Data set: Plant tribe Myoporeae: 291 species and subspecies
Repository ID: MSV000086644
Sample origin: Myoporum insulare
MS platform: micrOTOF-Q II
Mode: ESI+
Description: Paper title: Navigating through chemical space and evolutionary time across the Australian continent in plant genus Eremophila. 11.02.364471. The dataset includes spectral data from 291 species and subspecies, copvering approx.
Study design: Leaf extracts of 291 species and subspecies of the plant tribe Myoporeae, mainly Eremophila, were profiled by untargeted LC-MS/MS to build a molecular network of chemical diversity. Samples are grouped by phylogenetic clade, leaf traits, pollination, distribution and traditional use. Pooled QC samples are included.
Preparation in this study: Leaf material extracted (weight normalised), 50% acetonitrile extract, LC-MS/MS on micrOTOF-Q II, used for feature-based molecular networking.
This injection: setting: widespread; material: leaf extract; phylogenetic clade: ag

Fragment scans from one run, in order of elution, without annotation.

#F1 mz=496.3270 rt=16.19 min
mz_values = np.array([86.095, 104.107, 166.068, 184.075, 185.083, 186.073, 194.106, 209.092, 258.109, 478.339, 479.331, 496.334])
intensity_values = np.array([9, 68, 7, 100, 5, 3, 3, 3, 4, 5, 4, 38])

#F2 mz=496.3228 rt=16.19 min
mz_values = np.array([60.084, 86.096, 104.108, 124.998, 155.816, 184.075, 185.072, 258.110, 313.273, 420.335, 478.329, 479.322])
intensity_values = np.array([3, 10, 71, 6, 3, 100, 11, 8, 3, 3, 9, 6])

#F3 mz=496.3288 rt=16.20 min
mz_values = np.array([86.098, 104.108, 105.113, 125.004, 184.074, 185.071, 313.280, 478.330])
intensity_values = np.array([9, 79, 5, 4, 100, 6, 4, 5])

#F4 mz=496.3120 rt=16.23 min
mz_values = np.array([86.098, 104.108, 105.113, 184.075, 185.078, 258.107, 313.279, 478.327, 479.341])
intensity_values = np.array([6, 86, 4, 100, 13, 10, 9, 11, 6])

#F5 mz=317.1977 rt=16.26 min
mz_values = np.array([69.070, 81.069, 109.102, 145.098, 153.056, 161.097, 167.073, 174.069, 175.077, 177.058, 189.093, 191.108, 192.109, 207.102])
intensity_values = np.array([38, 15, 88, 20, 73, 50, 17, 19, 28, 15, 79, 100, 17, 91])

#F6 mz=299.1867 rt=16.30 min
mz_values = np.array([69.034, 109.100, 121.062, 121.100, 133.098, 137.061, 143.086, 145.103, 161.094, 163.081, 173.095, 174.066, 189.091, 191.106])
intensity_values = np.array([24, 53, 19, 20, 19, 23, 39, 32, 75, 18, 34, 26, 63, 100])

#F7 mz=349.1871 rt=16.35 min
mz_values = np.array([85.029, 91.055, 95.087, 107.086, 109.100, 125.094, 133.101, 135.118, 137.098, 140.113, 149.092, 177.167, 195.105, 243.164])
intensity_values = np.array([8, 6, 8, 17, 100, 7, 7, 9, 6, 6, 9, 9, 18, 10])

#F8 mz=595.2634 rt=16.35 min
mz_values = np.array([109.100, 119.083, 135.121, 155.008, 189.089, 227.095, 243.211, 261.222, 335.072, 335.259, 336.263, 337.261, 423.257])
intensity_values = np.array([5, 6, 5, 21, 6, 6, 5, 12, 10, 100, 30, 6, 6])

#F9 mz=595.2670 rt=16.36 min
mz_values = np.array([67.053, 98.990, 121.098, 123.115, 149.131, 155.009, 175.139, 243.207, 261.232, 281.260, 283.212, 335.260, 336.264, 522.283])
intensity_values = np.array([5, 6, 7, 6, 10, 11, 5, 8, 6, 5, 6, 100, 23, 5])

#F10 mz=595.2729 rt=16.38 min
mz_values = np.array([109.102, 119.100, 135.115, 155.009, 173.019, 243.210, 261.053, 261.210, 317.059, 335.078, 335.258, 336.266, 480.275])
intensity_values = np.array([8, 6, 6, 14, 6, 7, 8, 10, 10, 10, 100, 29, 5])

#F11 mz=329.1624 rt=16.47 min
mz_values = np.array([83.086, 109.100, 205.090, 217.090, 221.079, 245.078, 246.091, 247.098, 259.094, 260.104, 273.110, 286.182, 287.169, 311.158])
intensity_values = np.array([12, 14, 14, 13, 25, 18, 18, 30, 100, 18, 35, 10, 25, 12])

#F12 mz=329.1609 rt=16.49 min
mz_values = np.array([109.101, 193.085, 205.087, 217.084, 221.081, 245.105, 246.088, 247.097, 259.096, 260.100, 271.139, 273.114, 287.161, 311.164])
intensity_values = np.array([11, 11, 28, 16, 23, 13, 29, 21, 100, 35, 9, 32, 34, 12])

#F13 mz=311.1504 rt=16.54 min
mz_values = np.array([69.069, 83.013, 95.086, 157.065, 171.081, 211.077, 215.070, 225.091, 229.086, 237.093, 241.088, 251.144, 265.160, 293.153])
intensity_values = np.array([38, 89, 55, 73, 29, 43, 100, 39, 44, 35, 45, 28, 25, 34])

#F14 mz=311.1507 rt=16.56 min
mz_values = np.array([69.069, 83.012, 95.085, 157.065, 171.082, 201.093, 211.075, 215.070, 225.094, 227.071, 229.087, 241.087, 251.142, 293.154])
intensity_values = np.array([37, 69, 51, 62, 23, 20, 30, 100, 29, 26, 43, 32, 27, 36])

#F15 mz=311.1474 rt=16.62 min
mz_values = np.array([69.070, 83.013, 83.086, 95.086, 157.065, 201.092, 211.075, 215.070, 225.092, 227.069, 229.087, 241.086, 251.143, 293.151])
intensity_values = np.array([21, 61, 20, 35, 50, 21, 25, 100, 22, 19, 36, 35, 24, 30])

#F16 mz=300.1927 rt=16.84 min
mz_values = np.array([109.102, 145.100, 147.114, 173.099, 175.077, 175.177, 177.087, 189.095, 190.101, 191.108, 215.108, 216.112, 229.127])
intensity_values = np.array([11, 6, 5, 8, 7, 5, 11, 11, 7, 29, 100, 23, 15])

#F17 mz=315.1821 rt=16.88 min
mz_values = np.array([67.057, 69.071, 95.085, 109.102, 110.108, 189.091, 197.096, 199.110, 203.112, 213.130, 231.101, 233.123, 241.127, 259.135])
intensity_values = np.array([14, 17, 8, 100, 9, 12, 9, 10, 9, 7, 12, 12, 9, 13])

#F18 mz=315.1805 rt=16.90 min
mz_values = np.array([67.054, 69.071, 107.088, 109.101, 110.107, 199.106, 207.101, 215.110, 229.126, 231.108, 233.115, 245.109, 247.133, 259.138])
intensity_values = np.array([17, 31, 7, 100, 6, 11, 9, 7, 11, 22, 16, 8, 18, 14])

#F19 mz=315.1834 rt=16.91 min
mz_values = np.array([69.069, 109.101, 189.098, 199.112, 207.108, 215.106, 217.128, 231.102, 233.133, 247.134, 247.215, 259.134, 287.197, 298.179])
intensity_values = np.array([14, 100, 9, 8, 10, 8, 16, 23, 9, 22, 7, 17, 10, 8])

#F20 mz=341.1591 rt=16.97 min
mz_values = np.array([109.109, 203.176, 231.061, 232.088])
intensity_values = np.array([23, 26, 100, 24])

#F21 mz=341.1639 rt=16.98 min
mz_values = np.array([91.068, 109.098, 231.068, 232.075])
intensity_values = np.array([29, 33, 100, 43])

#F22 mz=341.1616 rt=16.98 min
mz_values = np.array([67.057, 109.097, 205.087, 231.065, 232.075])
intensity_values = np.array([23, 52, 37, 100, 25])

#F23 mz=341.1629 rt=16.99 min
mz_values = np.array([231.065])
intensity_values = np.array([100])

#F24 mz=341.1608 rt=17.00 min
mz_values = np.array([97.114, 109.104, 231.071, 231.144, 232.065, 243.189, 299.174])
intensity_values = np.array([28, 26, 100, 29, 34, 33, 29])

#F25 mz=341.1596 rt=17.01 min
mz_values = np.array([109.100, 159.089, 231.066, 232.101])
intensity_values = np.array([47, 46, 100, 49])

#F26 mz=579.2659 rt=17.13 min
mz_values = np.array([95.085, 109.102, 123.119, 149.132, 165.124, 173.133, 243.215, 244.211, 261.219, 262.230, 335.262, 353.269, 354.275, 425.257])
intensity_values = np.array([10, 13, 16, 13, 7, 7, 33, 8, 100, 22, 11, 84, 20, 8])

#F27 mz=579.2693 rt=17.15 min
mz_values = np.array([81.069, 95.083, 109.101, 123.113, 135.114, 163.149, 165.122, 243.212, 261.223, 262.226, 279.226, 335.261, 353.268, 354.270])
intensity_values = np.array([8, 7, 11, 11, 9, 9, 7, 19, 91, 24, 7, 16, 100, 26])

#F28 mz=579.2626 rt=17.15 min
mz_values = np.array([95.082, 123.114, 127.040, 135.118, 137.132, 149.138, 163.144, 165.130, 243.210, 261.222, 262.231, 335.255, 353.267, 354.268])
intensity_values = np.array([12, 12, 8, 8, 8, 8, 9, 7, 24, 93, 14, 18, 100, 25])

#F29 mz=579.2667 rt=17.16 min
mz_values = np.array([107.094, 109.104, 123.111, 149.131, 163.146, 177.161, 191.000, 243.213, 261.221, 262.233, 353.270, 354.269, 355.254, 561.273])
intensity_values = np.array([7, 8, 9, 18, 16, 9, 12, 38, 100, 10, 73, 14, 7, 8])

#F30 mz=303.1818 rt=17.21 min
mz_values = np.array([81.079, 83.013, 109.102, 165.092, 166.097, 175.072, 177.094, 179.063, 193.089, 194.091, 195.090, 207.101, 219.125, 247.140])
intensity_values = np.array([5, 10, 5, 45, 5, 5, 4, 6, 100, 25, 8, 5, 5, 7])

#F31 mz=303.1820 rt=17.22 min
mz_values = np.array([83.013, 105.067, 129.073, 165.091, 166.098, 175.076, 177.093, 179.069, 193.087, 194.091, 219.104, 233.128, 235.136, 247.127])
intensity_values = np.array([17, 4, 4, 77, 8, 5, 4, 11, 100, 37, 5, 4, 6, 3])

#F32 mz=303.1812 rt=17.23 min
mz_values = np.array([83.012, 91.053, 137.061, 165.091, 166.092, 177.088, 179.070, 193.086, 194.092, 195.095, 207.123, 211.100, 219.101, 247.129])
intensity_values = np.array([14, 4, 4, 42, 7, 3, 6, 100, 24, 4, 3, 3, 5, 3])

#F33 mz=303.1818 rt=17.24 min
mz_values = np.array([83.012, 95.085, 165.090, 166.093, 175.082, 177.087, 179.067, 193.087, 194.094, 195.099, 207.104, 219.102, 235.129, 261.148])
intensity_values = np.array([9, 2, 65, 9, 3, 3, 4, 100, 18, 8, 5, 4, 3, 2])

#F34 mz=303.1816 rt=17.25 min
mz_values = np.array([69.070, 83.013, 91.052, 131.083, 165.092, 166.093, 175.079, 179.075, 193.086, 194.092, 195.104, 219.102, 221.113, 235.128])
intensity_values = np.array([3, 7, 3, 3, 58, 7, 4, 8, 100, 29, 4, 3, 3, 4])

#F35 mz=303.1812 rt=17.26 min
mz_values = np.array([83.015, 91.053, 131.083, 137.060, 165.092, 166.094, 175.077, 179.066, 193.085, 194.091, 195.098, 207.098, 219.102, 247.158])
intensity_values = np.array([8, 3, 4, 2, 48, 10, 4, 3, 100, 22, 5, 4, 3, 3])

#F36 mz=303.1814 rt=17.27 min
mz_values = np.array([83.013, 91.055, 95.085, 165.092, 166.094, 175.076, 177.094, 179.068, 193.087, 194.093, 195.102, 207.102, 219.106, 247.127])
intensity_values = np.array([6, 2, 2, 52, 10, 4, 3, 5, 100, 20, 3, 2, 4, 3])

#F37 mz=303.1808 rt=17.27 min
mz_values = np.array([83.012, 165.091, 166.098, 175.074, 177.099, 179.068, 179.102, 193.087, 194.093, 195.103, 207.101, 219.100, 221.115, 247.132])
intensity_values = np.array([13, 72, 7, 8, 3, 7, 3, 100, 29, 4, 6, 7, 3, 3])

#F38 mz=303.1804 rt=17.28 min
mz_values = np.array([83.011, 109.101, 131.084, 165.091, 166.096, 175.073, 177.087, 179.069, 193.085, 194.091, 195.100, 211.103, 219.097, 247.135])
intensity_values = np.array([9, 4, 4, 63, 6, 7, 3, 7, 100, 21, 5, 3, 5, 3])

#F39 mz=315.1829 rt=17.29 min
mz_values = np.array([109.102, 110.105, 123.115, 151.076, 171.083, 175.070, 185.090, 193.091, 203.104, 205.106, 207.105, 231.103, 232.106, 297.188])
intensity_values = np.array([100, 22, 17, 33, 16, 18, 19, 25, 22, 16, 19, 48, 21, 30])

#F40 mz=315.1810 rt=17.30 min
mz_values = np.array([67.054, 109.101, 151.073, 171.082, 177.089, 189.092, 191.107, 193.088, 207.106, 217.084, 231.106, 257.148, 273.137, 297.179])
intensity_values = np.array([16, 100, 24, 10, 15, 27, 17, 12, 15, 10, 37, 10, 13, 21])

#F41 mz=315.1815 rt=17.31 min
mz_values = np.array([67.054, 109.102, 110.102, 151.072, 175.074, 177.094, 189.091, 193.090, 203.122, 217.118, 231.103, 245.119, 257.159, 297.187])
intensity_values = np.array([19, 100, 16, 33, 17, 21, 30, 19, 13, 19, 34, 13, 14, 22])

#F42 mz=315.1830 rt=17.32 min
mz_values = np.array([67.055, 109.102, 151.073, 171.080, 179.070, 189.091, 193.084, 203.111, 213.088, 215.108, 217.084, 231.101, 255.140, 297.183])
intensity_values = np.array([14, 100, 16, 14, 13, 36, 22, 16, 12, 15, 15, 38, 12, 23])

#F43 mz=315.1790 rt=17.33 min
mz_values = np.array([67.052, 69.069, 81.068, 109.101, 110.106, 151.078, 189.090, 193.084, 203.103, 207.101, 217.091, 231.096, 237.126, 297.185])
intensity_values = np.array([17, 14, 9, 100, 9, 15, 35, 9, 12, 13, 9, 27, 11, 14])

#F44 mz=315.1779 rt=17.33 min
mz_values = np.array([67.055, 81.068, 109.101, 110.106, 151.075, 171.083, 175.073, 189.092, 193.083, 207.103, 231.098, 255.136, 273.183, 297.186])
intensity_values = np.array([14, 12, 100, 9, 23, 10, 9, 22, 11, 10, 26, 11, 9, 20])

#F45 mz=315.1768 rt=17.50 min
mz_values = np.array([65.037, 67.057, 109.101, 179.061, 187.076, 189.092, 191.108, 207.102, 227.111, 229.122, 231.099, 245.130, 259.136, 287.219])
intensity_values = np.array([6, 13, 100, 5, 5, 11, 6, 21, 5, 4, 12, 7, 4, 5])

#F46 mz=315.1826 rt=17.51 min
mz_values = np.array([67.053, 69.071, 81.069, 109.101, 110.106, 159.099, 161.094, 171.083, 189.091, 199.109, 207.101, 229.122, 231.102, 247.133])
intensity_values = np.array([17, 5, 8, 100, 10, 3, 4, 4, 9, 3, 8, 3, 4, 4])

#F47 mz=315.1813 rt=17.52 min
mz_values = np.array([67.056, 69.069, 81.072, 109.101, 110.106, 175.075, 189.093, 193.090, 207.103, 208.105, 209.128, 231.100, 232.102, 246.096])
intensity_values = np.array([9, 6, 4, 100, 11, 2, 5, 3, 10, 4, 3, 8, 4, 3])

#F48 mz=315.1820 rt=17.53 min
mz_values = np.array([67.054, 69.069, 81.070, 109.102, 110.104, 161.113, 187.118, 189.098, 205.091, 207.101, 208.106, 229.124, 231.100, 245.112])
intensity_values = np.array([16, 6, 9, 100, 6, 4, 4, 7, 3, 16, 3, 3, 6, 3])

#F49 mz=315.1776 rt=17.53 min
mz_values = np.array([67.054, 69.070, 81.074, 95.084, 109.102, 110.105, 156.083, 161.095, 189.091, 207.102, 229.135, 231.094, 231.131, 245.114])
intensity_values = np.array([14, 5, 7, 3, 100, 8, 3, 5, 11, 14, 4, 6, 3, 6])

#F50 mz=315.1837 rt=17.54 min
mz_values = np.array([67.053, 69.069, 81.068, 95.084, 109.101, 110.107, 189.091, 191.102, 199.086, 207.101, 208.107, 219.109, 231.103, 313.183])
intensity_values = np.array([17, 3, 11, 4, 100, 7, 13, 4, 3, 15, 7, 3, 6, 4])

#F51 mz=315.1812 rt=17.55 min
mz_values = np.array([67.053, 69.070, 79.050, 81.070, 109.102, 110.104, 159.077, 189.091, 207.104, 213.138, 231.102, 232.107, 245.119, 246.121])
intensity_values = np.array([28, 4, 4, 5, 100, 13, 4, 12, 12, 3, 6, 3, 11, 4])

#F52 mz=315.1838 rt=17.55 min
mz_values = np.array([67.055, 81.071, 83.085, 109.101, 110.105, 161.086, 177.088, 189.091, 205.083, 207.104, 208.108, 217.122, 231.102, 245.118])
intensity_values = np.array([14, 5, 7, 100, 7, 3, 4, 10, 5, 15, 4, 3, 7, 12])

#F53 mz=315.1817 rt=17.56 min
mz_values = np.array([67.054, 69.071, 81.070, 83.085, 109.101, 110.103, 171.078, 189.092, 207.101, 229.125, 231.101, 232.107, 245.120, 246.118])
intensity_values = np.array([13, 6, 10, 4, 100, 6, 4, 13, 13, 6, 10, 5, 7, 4])

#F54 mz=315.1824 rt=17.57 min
mz_values = np.array([67.055, 69.069, 81.072, 83.084, 109.102, 110.108, 159.073, 189.091, 191.084, 199.110, 207.102, 231.099, 245.115, 259.130])
intensity_values = np.array([16, 4, 9, 6, 100, 6, 5, 8, 4, 4, 26, 9, 20, 7])

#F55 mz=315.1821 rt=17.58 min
mz_values = np.array([67.055, 81.070, 83.086, 109.102, 110.106, 161.100, 187.073, 189.093, 207.101, 208.104, 231.103, 245.116, 246.123, 259.133])
intensity_values = np.array([21, 6, 6, 100, 8, 5, 5, 9, 28, 6, 14, 25, 5, 8])

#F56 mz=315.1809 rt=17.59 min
mz_values = np.array([67.054, 69.069, 81.071, 83.087, 109.102, 110.106, 161.097, 189.091, 207.102, 208.099, 231.103, 245.119, 246.123, 259.137])
intensity_values = np.array([10, 6, 9, 6, 100, 10, 7, 10, 24, 5, 12, 17, 3, 9])

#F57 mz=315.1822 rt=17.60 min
mz_values = np.array([67.053, 83.087, 95.085, 107.088, 109.101, 110.104, 161.094, 189.091, 207.100, 231.101, 232.108, 245.116, 246.119, 259.136])
intensity_values = np.array([22, 10, 5, 5, 100, 9, 8, 11, 20, 18, 6, 19, 5, 8])

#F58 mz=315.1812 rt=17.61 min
mz_values = np.array([67.055, 81.071, 83.084, 109.101, 110.106, 161.099, 189.093, 191.108, 207.101, 231.104, 232.109, 245.117, 246.118, 259.134])
intensity_values = np.array([19, 6, 5, 100, 9, 6, 20, 6, 25, 10, 7, 21, 5, 8])

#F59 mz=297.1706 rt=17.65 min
mz_values = np.array([69.035, 93.069, 105.069, 107.086, 108.093, 109.102, 128.061, 143.085, 145.100, 161.097, 174.068, 189.093, 190.093, 191.105])
intensity_values = np.array([19, 13, 10, 33, 27, 46, 13, 42, 15, 77, 24, 100, 15, 20])

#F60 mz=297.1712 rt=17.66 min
mz_values = np.array([67.054, 69.034, 93.071, 107.087, 108.093, 109.100, 133.101, 143.086, 145.100, 161.096, 174.068, 189.091, 190.097, 191.106])
intensity_values = np.array([14, 33, 22, 29, 40, 60, 15, 59, 15, 100, 32, 84, 17, 17])

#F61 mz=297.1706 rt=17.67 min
mz_values = np.array([69.033, 93.069, 107.086, 108.092, 109.101, 133.101, 143.086, 161.097, 162.098, 171.083, 174.068, 189.092, 190.096, 191.106])
intensity_values = np.array([32, 20, 37, 33, 62, 15, 60, 99, 14, 12, 30, 100, 14, 31])

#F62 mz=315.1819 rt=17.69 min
mz_values = np.array([67.055, 81.070, 107.087, 109.101, 110.106, 143.086, 161.096, 189.092, 190.098, 191.108, 207.102, 231.102, 245.117])
intensity_values = np.array([16, 7, 2, 100, 8, 4, 8, 18, 3, 4, 13, 4, 2])

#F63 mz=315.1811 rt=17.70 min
mz_values = np.array([67.054, 81.070, 107.085, 109.101, 110.104, 161.096, 189.091, 207.101, 231.103, 245.116])
intensity_values = np.array([16, 6, 2, 100, 8, 5, 12, 11, 3, 2])

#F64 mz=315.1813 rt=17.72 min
mz_values = np.array([67.054, 81.069, 109.101, 110.105, 161.096, 189.091, 207.102, 231.101])
intensity_values = np.array([17, 6, 100, 7, 4, 7, 13, 5])

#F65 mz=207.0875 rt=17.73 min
mz_values = np.array([91.058, 105.071, 128.062, 131.047, 143.088, 146.073, 161.064, 161.098, 171.078, 172.089, 174.068, 178.059, 189.091, 190.095])
intensity_values = np.array([13, 28, 32, 13, 62, 15, 11, 55, 22, 14, 85, 24, 100, 15])

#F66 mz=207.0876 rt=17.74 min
mz_values = np.array([69.033, 83.013, 105.070, 128.061, 133.098, 137.058, 143.086, 146.074, 161.096, 171.081, 174.068, 175.069, 178.062, 189.091])
intensity_values = np.array([16, 18, 23, 32, 22, 12, 41, 19, 67, 24, 65, 14, 18, 100])

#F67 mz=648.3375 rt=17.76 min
mz_values = np.array([109.102, 337.177, 338.184, 355.186, 437.221, 491.266, 491.773, 492.272, 492.759])
intensity_values = np.array([6, 100, 3, 4, 2, 22, 11, 6, 2])

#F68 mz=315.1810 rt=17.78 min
mz_values = np.array([67.054, 81.070, 109.101, 110.105, 161.096, 189.092, 207.101, 231.102])
intensity_values = np.array([15, 6, 100, 9, 2, 5, 12, 4])

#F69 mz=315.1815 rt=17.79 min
mz_values = np.array([67.054, 81.070, 109.101, 110.105, 161.095, 189.091, 207.103, 231.103])
intensity_values = np.array([16, 6, 100, 7, 3, 5, 11, 5])

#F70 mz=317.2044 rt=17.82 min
mz_values = np.array([67.054, 69.069, 81.070, 109.101, 110.105, 161.092, 189.092, 207.101, 208.107, 231.101])
intensity_values = np.array([16, 2, 6, 100, 15, 3, 8, 13, 4, 4])

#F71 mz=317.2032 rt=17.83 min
mz_values = np.array([67.054, 68.058, 81.071, 107.086, 109.102, 110.106, 161.096, 189.092, 207.102, 208.106, 231.101, 232.107])
intensity_values = np.array([21, 2, 5, 3, 100, 15, 3, 5, 16, 3, 5, 3])

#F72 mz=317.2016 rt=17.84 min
mz_values = np.array([67.055, 68.056, 81.069, 109.102, 110.104, 161.097, 189.093, 190.094, 207.103, 208.108, 231.102, 232.104, 245.117, 315.197])
intensity_values = np.array([17, 2, 8, 100, 17, 3, 6, 2, 14, 3, 6, 4, 3, 2])

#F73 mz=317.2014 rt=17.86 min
mz_values = np.array([67.054, 69.070, 81.071, 109.102, 110.106, 161.096, 167.067, 189.091, 207.106, 208.101, 231.101, 232.107, 245.124, 315.196])
intensity_values = np.array([18, 3, 7, 100, 18, 4, 2, 8, 13, 5, 6, 4, 3, 4])

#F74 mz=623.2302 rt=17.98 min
mz_values = np.array([545.216, 605.260, 606.252])
intensity_values = np.array([47, 100, 50])

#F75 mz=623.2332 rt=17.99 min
mz_values = np.array([303.193, 423.834, 545.224, 545.312, 591.200, 592.266, 605.253, 605.465, 606.252])
intensity_values = np.array([28, 28, 43, 29, 39, 49, 100, 40, 53])

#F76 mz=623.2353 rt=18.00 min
mz_values = np.array([299.248, 514.314, 605.250, 606.261, 621.574])
intensity_values = np.array([20, 27, 100, 36, 20])

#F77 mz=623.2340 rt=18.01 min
mz_values = np.array([83.064, 563.220, 605.252, 606.211])
intensity_values = np.array([40, 30, 100, 39])

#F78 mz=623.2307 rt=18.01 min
mz_values = np.array([573.211, 605.237, 605.313, 606.253])
intensity_values = np.array([31, 100, 49, 26])

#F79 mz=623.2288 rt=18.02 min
mz_values = np.array([545.206, 605.220, 606.275])
intensity_values = np.array([34, 100, 56])

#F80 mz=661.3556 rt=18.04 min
mz_values = np.array([184.082, 255.104, 285.242, 297.148, 301.208, 325.143, 330.272, 343.157, 344.162])
intensity_values = np.array([6, 10, 8, 5, 6, 7, 5, 100, 16])

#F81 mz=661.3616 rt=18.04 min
mz_values = np.array([273.106, 301.226, 313.194, 325.146, 328.164, 343.155, 344.167, 345.164, 508.295])
intensity_values = np.array([6, 5, 9, 6, 4, 100, 17, 9, 5])

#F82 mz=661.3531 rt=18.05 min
mz_values = np.array([147.114, 191.105, 219.118, 245.158, 255.104, 255.222, 273.123, 325.137, 343.155, 344.161, 361.165])
intensity_values = np.array([3, 5, 3, 3, 7, 3, 4, 4, 100, 28, 4])

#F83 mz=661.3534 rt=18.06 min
mz_values = np.array([222.821, 273.114, 325.141, 343.154, 344.162, 345.157, 345.203, 361.159, 434.796, 469.295, 643.382])
intensity_values = np.array([3, 5, 4, 100, 17, 2, 3, 4, 3, 3, 2])

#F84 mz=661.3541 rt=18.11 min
mz_values = np.array([191.117, 255.100, 273.113, 325.148, 326.137, 343.157, 344.158, 345.170, 659.315])
intensity_values = np.array([2, 2, 2, 4, 3, 100, 22, 3, 3])

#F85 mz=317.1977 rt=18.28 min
mz_values = np.array([69.069, 70.069, 95.085, 97.099, 161.097, 175.078, 189.091, 193.086, 207.104, 208.106, 219.097, 230.112, 233.119, 315.198])
intensity_values = np.array([9, 6, 6, 9, 8, 7, 14, 33, 100, 9, 8, 6, 18, 6])

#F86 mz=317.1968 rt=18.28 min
mz_values = np.array([69.070, 109.098, 167.070, 175.076, 187.081, 189.089, 193.091, 194.092, 205.084, 207.102, 208.100, 219.102, 235.134, 247.168])
intensity_values = np.array([16, 17, 7, 15, 7, 16, 33, 7, 7, 100, 10, 7, 10, 9])

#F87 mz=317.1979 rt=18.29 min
mz_values = np.array([69.069, 83.086, 161.097, 175.073, 187.074, 189.089, 190.091, 193.087, 205.086, 207.102, 208.107, 221.118, 233.118, 235.131])
intensity_values = np.array([19, 8, 13, 9, 14, 22, 12, 26, 13, 100, 18, 8, 12, 16])

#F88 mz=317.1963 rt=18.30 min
mz_values = np.array([69.072, 109.101, 167.072, 175.077, 189.098, 190.092, 193.085, 194.087, 207.104, 208.104, 219.105, 221.116, 233.112, 285.910])
intensity_values = np.array([15, 8, 10, 8, 18, 6, 40, 9, 100, 17, 9, 6, 9, 6])

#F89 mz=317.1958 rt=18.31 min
mz_values = np.array([109.103, 161.097, 175.080, 189.094, 190.093, 193.086, 194.087, 205.088, 207.102, 208.101, 219.106, 221.118, 235.137, 248.137])
intensity_values = np.array([13, 11, 20, 20, 12, 37, 15, 11, 100, 17, 10, 10, 10, 11])

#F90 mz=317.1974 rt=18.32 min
mz_values = np.array([69.070, 161.093, 167.068, 175.078, 187.072, 189.093, 193.085, 201.082, 207.102, 208.108, 231.117, 233.115, 236.137, 248.139])
intensity_values = np.array([18, 8, 12, 12, 11, 19, 32, 9, 100, 17, 10, 9, 8, 8])

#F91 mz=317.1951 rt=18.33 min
mz_values = np.array([69.069, 109.102, 161.120, 175.077, 187.074, 189.099, 191.106, 193.089, 203.112, 207.101, 208.105, 221.112, 233.124, 235.129])
intensity_values = np.array([20, 7, 7, 8, 7, 19, 7, 20, 10, 100, 28, 11, 12, 8])
